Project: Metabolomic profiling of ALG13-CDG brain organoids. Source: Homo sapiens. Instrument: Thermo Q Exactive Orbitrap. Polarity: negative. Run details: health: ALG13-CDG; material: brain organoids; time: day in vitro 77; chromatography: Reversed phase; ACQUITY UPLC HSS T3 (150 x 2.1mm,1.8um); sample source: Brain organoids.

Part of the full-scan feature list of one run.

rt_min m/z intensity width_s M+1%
30.85 432.385 9.3e5 19 -
30.85 376.322 6.5e5 19 -
30.86 519.381 5.5e5 15 -
30.87 409.343 9.5e5 35 25
30.89 115.921 1.8e7 3 -
30.89 227.202 7.3e6 10 15
30.91 353.269 1.1e6 12 20
30.91 442.365 6.6e5 10 24
30.92 318.243 8.7e6 10 21
30.97 346.286 9.6e5 48 -
30.97 312.254 5.5e5 22 -
30.98 130.944 1.1e7 10 -
30.99 448.318 4.1e6 11 25
30.99 388.296 2.8e6 10 25
30.99 455.349 8.9e5 14 25
31.03 469.402 5.6e5 12 28
31.04 397.307 1.6e6 12 23
31.05 339.301 2.4e6 11 22
31.08 110.976 1.2e6 203 -
31.08 443.349 6.5e5 65 -
31.09 130.944 1.1e7 4 -
31.09 378.337 8.4e6 9 25
31.09 355.296 4.1e6 13 24
31.09 414.314 1.8e6 14 -
31.09 416.321 1.3e6 8 12
31.09 394.344 8.3e5 10 24
31.09 454.365 7.7e5 10 32
31.10 383.174 4.4e6 49 12
31.10 424.343 1.5e6 10 27
31.11 481.402 1.1e6 12 30
31.12 323.153 1.1e6 40 -
31.12 415.354 1.1e6 12 -
31.15 760.667 8.4e5 12 25
31.15 773.679 7.2e5 12 47
31.15 425.302 5.6e5 16 25
31.17 254.249 3.6e6 10 17
31.18 429.397 7.9e5 12 -
31.19 759.664 1.8e6 12 -
31.19 314.270 8.8e5 10 20
31.21 253.217 7.1e6 12 17
31.22 439.318 1.6e6 12 27
31.22 172.966 1.0e6 357 -
31.25 578.491 6.7e5 31 -
31.26 411.323 8.0e5 15 -
31.26 454.354 7.9e5 14 27
31.27 447.344 9.7e5 12 24
31.28 556.387 2.4e6 13 -
31.31 395.364 1.6e6 17 30
31.31 431.341 1.3e6 7 26
31.31 557.390 7.3e5 13 26
31.31 269.260 6.5e5 14 -
31.32 455.386 1.0e7 12 27
31.32 460.318 5.8e5 7 -
31.33 238.218 7.9e5 13 -
31.33 341.280 7.5e5 12 21
31.33 220.207 6.4e5 13 -
31.33 532.389 6.1e5 13 36
31.34 170.119 2.7e6 17 -
31.36 267.244 1.8e6 19 16
31.36 327.301 7.1e5 15 19
31.37 387.322 5.8e6 16 23
31.41 433.321 6.1e5 47 21
31.43 467.350 1.1e6 28 31
31.43 394.352 7.1e5 16 -
31.44 326.270 2.4e6 21 20
31.44 556.434 7.6e5 14 -
31.44 393.294 6.0e5 11 -
31.44 542.455 5.5e5 27 -
31.45 196.171 5.8e5 14 -
31.46 462.334 7.5e6 10 28
31.46 402.312 4.7e6 10 25
31.46 407.328 1.0e6 20 25
31.46 438.290 6.5e5 8 29
31.46 469.438 6.2e5 10 -
31.47 241.217 3.8e6 13 16
31.49 369.275 1.7e6 10 18
31.49 498.355 5.6e5 9 24
31.50 386.291 1.3e6 16 23
31.51 115.921 1.7e7 8 -
31.54 425.338 9.1e5 18 -
31.55 346.286 1.0e6 29 -
31.56 457.365 2.7e6 36 27
31.56 337.286 2.7e6 20 21
31.57 335.270 3.0e6 11 21
31.58 469.365 2.4e6 13 27
31.58 283.239 1.2e6 12 18
31.58 409.344 6.7e5 14 25
31.59 414.334 1.1e6 10 22
31.60 481.402 1.4e6 12 31
31.60 354.312 5.6e5 10 -
31.61 346.286 1.1e6 6 -
31.62 484.376 6.2e5 12 24
31.64 279.233 1.3e7 12 19
31.67 87.045 1.8e7 30 -
31.71 459.380 9.0e5 16 26
31.72 413.291 2.0e6 10 24
31.74 269.248 1.0e6 13 18
31.77 130.944 9.7e6 26 -
31.77 346.286 1.1e6 8 -
31.78 279.244 1.1e6 15 18
31.79 447.344 6.0e5 14 -
31.83 115.921 1.8e7 10 -
31.83 355.296 4.7e6 12 21
31.86 441.370 1.3e6 15 27
31.87 381.348 1.6e6 12 21
31.87 487.376 1.2e6 14 28
31.95 392.292 6.1e6 256 9
31.95 486.392 1.1e6 9 26
31.95 455.422 7.5e5 17 28
31.95 426.370 6.4e5 6 26
31.96 583.353 1.2e6 188 -
31.96 434.328 5.6e5 12 -
31.96 458.405 6.6e5 19 -
31.96 419.320 5.8e5 219 -
31.97 130.944 1.1e7 13 -
31.97 331.267 9.8e6 199 18
31.97 87.009 2.5e6 154 -
31.97 108.996 1.9e6 173 -
31.97 346.286 1.4e6 32 -
31.97 123.012 9.3e5 211 -
31.97 173.938 5.6e5 227 -
31.99 457.401 2.3e6 19 -
32.00 393.348 3.6e6 10 23
32.00 453.370 1.4e6 14 29
32.00 393.285 1.0e6 250 24
32.01 439.318 2.2e6 10 25
32.04 473.360 8.0e5 14 -
32.04 427.354 5.9e5 12 -
32.05 558.421 8.8e5 265 36
32.05 393.294 5.4e5 9 -
32.06 337.322 4.9e6 12 23
32.06 75.009 7.6e5 5 -
32.07 257.240 7.7e5 3 -
32.08 87.045 1.8e7 10 -
32.08 397.343 8.9e5 13 32
32.11 443.386 9.5e5 41 31
32.11 75.009 6.9e5 5 -
32.11 381.259 6.9e5 89 -
32.12 130.944 1.0e7 2 -
32.12 587.509 4.5e6 13 38
32.12 601.524 1.6e6 12 37
32.12 367.244 1.6e6 72 17
32.12 511.474 1.5e6 6 39
32.12 337.235 1.1e6 10 18
32.13 701.594 7.3e5 13 50
32.14 315.253 6.3e5 12 21
32.16 523.376 1.8e6 20 33
32.16 558.403 6.1e5 14 32
32.17 255.242 6.4e5 6 -
32.18 539.371 7.1e5 21 31
32.19 526.460 9.4e5 9 -
32.20 499.331 9.7e5 20 31
32.21 130.944 1.0e7 21 -
32.21 425.338 8.2e5 16 31
32.21 283.264 6.7e5 24 -
32.21 532.386 1.0e6 16 30
32.23 326.269 8.1e5 9 23
32.24 115.921 1.7e7 3 -
32.24 87.045 1.6e7 3 -
32.25 75.009 6.6e5 7 -
32.33 432.385 1.0e6 15 33
32.34 87.045 1.7e7 32 -
32.34 115.921 1.7e7 6 -
32.35 917.976 6.3e5 18 -
32.37 417.333 8.4e5 14 -
32.38 75.009 7.0e5 8 -
32.40 339.301 8.0e5 47 -
32.42 836.450 9.0e5 12 90
32.45 536.444 6.7e5 10 35
32.45 531.475 6.2e5 21 -
32.45 469.438 6.1e5 10 32
32.46 281.248 1.1e7 13 20
32.46 433.357 8.0e5 17 -
32.46 325.322 7.8e5 15 19
32.47 457.401 1.1e7 16 27
32.47 469.402 2.2e6 11 29
32.47 299.270 9.3e5 16 17
32.47 473.396 5.6e5 17 26
32.49 75.009 6.7e5 12 -
32.50 401.338 2.0e6 16 23
32.50 341.317 1.3e6 16 20
32.52 438.359 4.3e6 16 28
32.52 378.337 1.3e6 16 26
32.53 534.465 1.0e6 13 34
32.54 487.376 9.0e5 20 -
32.56 115.921 1.5e7 2 -
32.57 353.317 5.3e6 9 23
32.57 455.422 1.3e6 13 29
32.57 454.354 7.3e5 14 -
32.58 415.306 1.7e6 10 26
32.58 269.248 1.5e6 23 18
32.58 394.333 8.4e5 12 25
32.58 329.199 5.7e5 12 -
32.64 130.944 8.8e6 8 -
32.65 720.897 9.5e5 12 74
32.66 492.406 9.9e5 9 28
32.69 553.386 2.6e6 17 30
32.69 539.371 6.0e5 17 30
32.71 395.364 5.3e6 12 25
32.71 455.386 4.3e6 13 27
32.72 431.341 1.1e6 13 28
32.73 346.286 1.3e6 26 11
32.79 393.293 5.5e5 34 -
32.83 424.391 8.7e5 15 26
32.84 87.045 1.6e7 14 -
32.84 130.944 9.7e6 56 -
32.84 537.392 4.9e6 18 32
32.84 513.347 1.9e6 17 30
32.84 346.286 1.4e6 5 11
32.85 115.921 1.7e7 21 -
32.85 335.270 1.0e6 21 23
32.85 279.244 9.5e5 30 18
32.87 457.365 6.1e5 24 -
32.89 346.286 1.4e6 6 -
32.91 469.365 6.3e5 34 28
32.99 445.354 1.9e6 151 -
32.99 346.286 1.5e6 6 -
33.00 115.921 1.7e7 5 -
33.04 526.460 1.4e6 25 -
33.05 87.045 1.7e7 8 -
33.05 469.438 1.4e6 13 30
33.08 346.286 1.4e6 3 -
33.10 471.381 7.6e5 11 26
33.15 463.328 1.2e6 189 -
33.17 87.045 1.7e7 8 -
33.18 406.308 3.0e6 241 -
33.18 75.009 6.9e5 6 -
33.25 87.045 1.5e7 3 -
33.25 816.574 7.8e5 166 -
33.26 75.009 7.1e5 4 -
33.27 115.921 1.5e7 8 -
33.28 345.282 7.8e6 169 19
33.28 697.439 1.1e6 151 -
33.28 468.454 1.0e6 34 31
33.29 528.475 3.3e6 27 -
33.31 429.370 1.6e6 23 27
33.34 405.304 1.4e7 246 -
33.34 505.375 5.6e6 203 -
33.34 346.286 1.4e6 3 10
33.34 529.479 1.1e6 26 -
33.34 705.552 8.4e5 148 -
33.35 492.406 9.2e5 12 33
33.38 75.009 1.4e6 6 -
33.38 181.072 6.3e5 3 -
33.44 452.386 3.7e6 12 26
33.44 75.009 7.9e5 4 -
33.45 392.364 2.2e6 12 26
33.45 509.433 5.8e5 21 32
33.46 115.921 1.3e7 4 -
33.47 87.045 1.7e7 2 -
33.47 506.379 1.6e6 200 -
33.53 75.009 7.3e5 5 -
33.56 115.921 1.4e7 3 -
33.57 75.009 7.4e5 2 -
33.58 115.921 1.6e7 3 -
33.61 130.944 9.5e6 7 -
33.61 346.286 1.4e6 26 -
33.61 75.009 8.1e5 5 -
33.62 115.921 1.7e7 5 -
33.63 396.218 6.6e5 9 25
33.65 87.045 1.7e7 3 -
33.66 112.002 1.1e6 286 -
33.68 87.045 1.7e7 3 -
33.68 564.476 6.2e5 38 -
33.69 615.540 7.1e5 11 37
33.70 75.009 7.0e5 2 -
33.72 87.045 1.6e7 2 -
33.74 87.045 1.6e7 4 -
33.81 346.286 1.1e6 15 -
33.83 87.045 1.6e7 3 -
33.83 115.921 1.4e7 5 -
33.84 408.348 7.0e5 12 32
33.87 734.912 1.0e6 15 74
33.87 75.009 7.8e5 10 -
33.95 115.921 1.4e7 3 -
33.95 141.017 9.0e6 3 -
33.95 542.455 5.5e5 20 41
33.97 87.045 1.7e7 25 -
34.02 141.017 1.1e7 5 -
34.02 158.119 6.0e6 3 -
34.03 75.009 7.9e5 42 -
34.05 141.017 1.3e7 3 -
34.09 115.921 1.8e7 8 -
34.11 650.421 6.2e5 22 46
34.14 594.486 1.3e6 19 39
34.15 578.491 5.3e6 19 36
34.15 554.447 6.3e5 18 -
34.32 308.147 8.4e5 32 -
34.33 130.944 1.2e7 40 1
34.33 234.976 2.1e6 48 -
34.33 145.014 7.2e5 36 -
34.34 96.960 1.1e6 30 -
34.34 236.971 8.0e5 44 -
34.36 87.045 1.6e7 9 -
34.42 226.145 5.3e6 9 -
34.44 134.047 7.0e5 59 -
34.46 96.970 1.2e6 38 -
34.47 155.002 1.0e6 26 -
34.48 113.022 5.7e6 31 4
34.48 117.929 7.6e5 47 -
34.48 195.025 7.3e5 16 -
34.48 178.973 7.1e5 14 -
34.48 240.122 5.9e5 18 -
34.49 87.045 1.3e7 5 -
34.49 99.006 1.6e6 26 -
34.49 169.012 9.8e5 20 -
34.52 127.001 1.0e7 12 -
34.53 204.971 8.6e5 10 -
34.53 166.994 6.9e5 13 -
34.54 181.010 4.3e6 16 5
34.54 235.018 1.5e6 10 -
34.54 185.043 1.1e6 24 -
34.54 218.986 8.9e5 11 -
34.54 249.033 7.1e5 10 -
34.54 275.010 7.1e5 9 -
34.56 116.973 6.0e5 20 -
34.57 246.981 1.5e6 10 -
34.57 112.986 8.5e5 33 -
34.57 157.012 6.9e5 24 -
34.57 221.002 6.8e5 9 -
34.58 169.048 4.3e6 31 7
34.59 303.005 2.0e6 8 7
34.59 251.051 1.9e6 21 -
34.59 248.997 1.5e6 9 -
34.59 317.020 1.5e6 8 10
34.59 385.008 8.8e5 8 -
34.59 263.012 7.5e6 12 -
34.59 277.028 3.2e6 12 7
34.59 330.999 2.0e6 11 8
34.59 413.003 9.1e5 10 12
34.59 443.014 7.1e5 7 13
34.59 501.019 6.0e5 9 16
34.59 361.010 5.5e5 8 -
34.60 87.045 1.3e7 8 -
34.60 345.015 7.1e6 6 9
34.60 359.030 1.1e6 11 -
34.60 403.021 7.6e5 12 17
34.60 583.023 6.5e5 10 23
34.60 441.035 5.7e5 12 -
34.62 127.001 1.2e7 7 3
34.62 209.004 3.4e6 26 6
34.63 427.019 2.9e6 13 12
34.63 485.025 1.7e6 13 14
34.63 333.054 1.3e6 14 12
34.64 567.028 1.6e6 12 16
34.64 415.057 8.5e5 13 -
34.64 731.033 6.3e5 12 28
34.65 509.023 9.9e5 12 14
34.65 497.061 6.7e5 13 -
34.66 130.944 1.0e7 8 -
34.66 142.020 7.3e6 9 2
34.66 291.007 5.0e6 20 8
34.66 143.021 1.6e6 27 -
34.66 649.031 8.6e5 13 25
34.67 387.026 1.7e7 16 12
34.67 455.014 1.9e6 17 13
34.68 87.045 1.2e7 15 -
34.69 469.030 8.6e6 15 -
34.69 373.010 3.4e6 18 -
34.69 537.017 1.0e6 16 17
34.69 619.020 6.6e5 14 17
34.71 551.033 3.6e6 14 16
34.71 633.036 1.7e6 14 -
34.71 715.038 1.1e6 13 19
34.72 470.033 1.2e6 16 -
34.74 142.020 6.9e6 10 -
34.74 141.014 1.2e6 7 -
34.78 130.944 9.6e6 5 -
34.79 127.001 9.0e6 3 -
34.88 130.944 8.9e6 8 -
34.89 142.020 5.3e6 12 -
34.90 127.001 7.0e6 3 -
34.91 87.045 9.2e6 3 -
34.93 119.035 3.0e6 18 -
34.95 87.045 8.7e6 12 -
34.95 365.031 1.3e6 10 11
34.95 447.035 7.0e5 10 18
34.96 283.028 3.3e6 14 9
34.99 201.026 1.1e7 19 6
34.99 202.026 1.4e6 17 5
34.99 428.000 7.8e5 16 15
35.02 187.010 8.1e5 16 13
35.03 203.023 1.5e6 18 -
35.04 156.991 1.5e6 51 5
35.05 381.009 5.9e5 24 -
35.06 396.981 7.6e5 23 11
35.11 303.986 1.0e6 26 -
35.11 345.996 9.6e5 26 -
35.11 201.958 6.4e5 51 -
35.12 235.999 4.0e6 23 -
35.12 331.981 6.6e5 29 -
35.12 189.980 5.5e5 37 -
35.13 263.994 1.2e7 26 -
35.13 314.978 3.4e6 28 -
35.13 299.006 2.5e6 31 -
35.13 231.978 1.3e6 25 -
35.14 87.045 7.9e6 16 -
35.16 261.998 7.6e5 26 10
35.18 239.949 6.8e5 23 -
35.18 221.958 5.5e5 4 -
